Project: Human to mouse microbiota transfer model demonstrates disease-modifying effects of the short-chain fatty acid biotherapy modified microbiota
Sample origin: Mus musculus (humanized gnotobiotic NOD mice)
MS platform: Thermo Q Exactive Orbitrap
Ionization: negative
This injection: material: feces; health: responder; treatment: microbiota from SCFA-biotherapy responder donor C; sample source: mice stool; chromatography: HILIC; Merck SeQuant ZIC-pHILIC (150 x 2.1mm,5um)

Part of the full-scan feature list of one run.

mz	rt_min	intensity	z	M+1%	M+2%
190.0507	8.07	1.9e8	1	11	1
146.0610	8.07	1.2e7	-	-	-
304.6142	8.07	6.3e6	2	33	-
298.0693	8.09	3.1e6	2	33	-
212.0327	8.09	2.7e6	-	-	-
613.3882	8.11	3.5e6	-	-	-
185.0566	8.12	2.9e6	-	-	-
216.0875	8.14	8.1e6	1	12	-
156.0665	8.15	9.4e6	1	8	-
215.0560	8.15	9.0e6	1	9	-
311.1244	8.15	2.8e6	-	-	-
264.0875	8.18	5.4e6	1	18	-
224.0562	8.20	1.4e7	1	11	-
196.0613	8.26	6.1e6	1	9	-
176.0750	8.30	2.9e6	-	-	-
161.0454	8.32	5.3e7	1	7	1
204.0665	8.36	1.4e7	-	-	-
218.1031	8.36	4.0e6	-	-	-
165.0555	8.38	2.3e7	1	10	-
159.0298	8.45	1.0e7	-	-	-
184.0613	8.47	5.2e6	1	9	-
259.0822	8.48	4.1e6	1	13	-
236.0562	8.53	3.0e7	1	12	1
171.0298	8.53	9.9e6	1	8	-
254.0693	8.53	7.5e6	1	10	3
182.0458	8.54	2.7e6	-	-	-
231.0508	8.59	1.3e7	1	11	-
373.1767	8.60	3.1e6	1	27	-
199.0611	8.62	1.2e7	1	11	-
144.0452	8.62	4.7e6	1	15	-
111.0199	8.62	3.0e6	-	-	-
188.0351	8.64	1.7e7	1	16	-
143.0461	8.68	1.4e7	-	-	-
234.0439	8.70	1.3e7	1	9	3
164.9861	8.71	9.8e6	1	4	6
177.0225	8.79	6.6e6	1	6	5
201.0403	8.82	3.0e6	-	-	-
161.0454	8.85	5.6e7	1	7	-
163.0611	8.85	2.5e7	1	7	-
181.0505	8.85	2.0e7	1	10	-
153.0192	8.85	9.1e6	1	7	-
87.0085	8.85	2.8e6	-	-	-
220.1010	8.86	7.7e6	1	12	5
173.0818	8.86	5.6e6	-	-	-
168.0665	8.86	5.4e6	1	9	-
157.0141	8.86	4.9e6	1	6	-
113.0243	8.88	4.1e6	1	7	-
428.0848	8.89	3.1e6	2	49	-
183.0660	8.94	2.7e6	-	-	-
225.0073	8.97	1.8e7	1	7	4
330.1144	9.06	3.5e6	2	32	-
177.0403	9.06	3.2e6	1	10	-
206.9967	9.07	2.3e7	1	7	5
228.0334	9.07	1.6e7	1	12	-
182.0458	9.30	3.5e6	1	9	-
597.1454	9.32	4.2e6	1	29	-
251.0784	9.33	1.5e7	1	10	-
166.0178	9.36	1.8e7	1	4	4
199.0611	9.36	3.4e6	-	-	-
243.1236	9.39	3.8e6	-	-	-
110.9756	9.39	3.3e6	-	-	-
212.0563	9.41	4.4e6	-	-	-
276.0735	9.42	3.0e6	1	13	-
307.0821	9.44	5.8e6	1	18	-
159.0297	9.50	3.4e6	1	7	-
181.0505	9.52	3.9e7	1	10	1
196.0283	9.52	3.8e6	1	6	5
185.0454	9.58	9.9e6	1	9	-
413.0800	9.58	3.0e6	2	42	-
329.1027	9.61	5.3e6	1	19	-
187.0722	9.64	6.6e6	1	8	-
254.0668	9.68	1.4e7	-	-	-
216.0510	9.73	4.6e6	-	-	-
154.0508	9.74	9.4e6	-	-	-
172.0614	9.77	1.2e7	1	8	-
269.1256	9.77	5.0e6	1	15	-
398.0744	9.79	3.5e6	-	-	-
243.0620	9.83	5.5e6	-	-	-
111.0199	9.86	1.2e7	1	5	-
164.0716	9.89	2.2e7	1	10	-
194.9967	9.91	5.1e6	-	-	-
272.0772	9.94	3.0e6	1	11	-
240.0876	9.94	2.9e6	1	10	-
89.0243	9.97	5.4e6	-	-	-
206.9966	10.03	8.4e7	1	7	4
253.1192	10.03	4.4e6	1	13	-
332.0774	10.11	3.7e6	1	21	-
135.0311	10.20	8.1e6	1	7	-
211.0280	10.24	2.0e7	1	7	5
259.0821	10.24	2.8e6	1	9	-
226.0830	10.26	5.1e6	1	10	-
213.0073	10.29	3.4e6	1	6	6
172.0073	10.36	4.5e6	1	9	4
225.0072	10.41	4.3e7	1	7	-
214.0720	10.41	3.1e6	1	9	-
270.0978	10.42	2.7e6	-	-	-
194.0457	10.44	1.3e7	1	10	-
128.0352	10.44	6.5e6	-	-	-
91.0399	10.45	2.7e6	-	-	-
173.0566	10.48	3.8e6	-	-	-
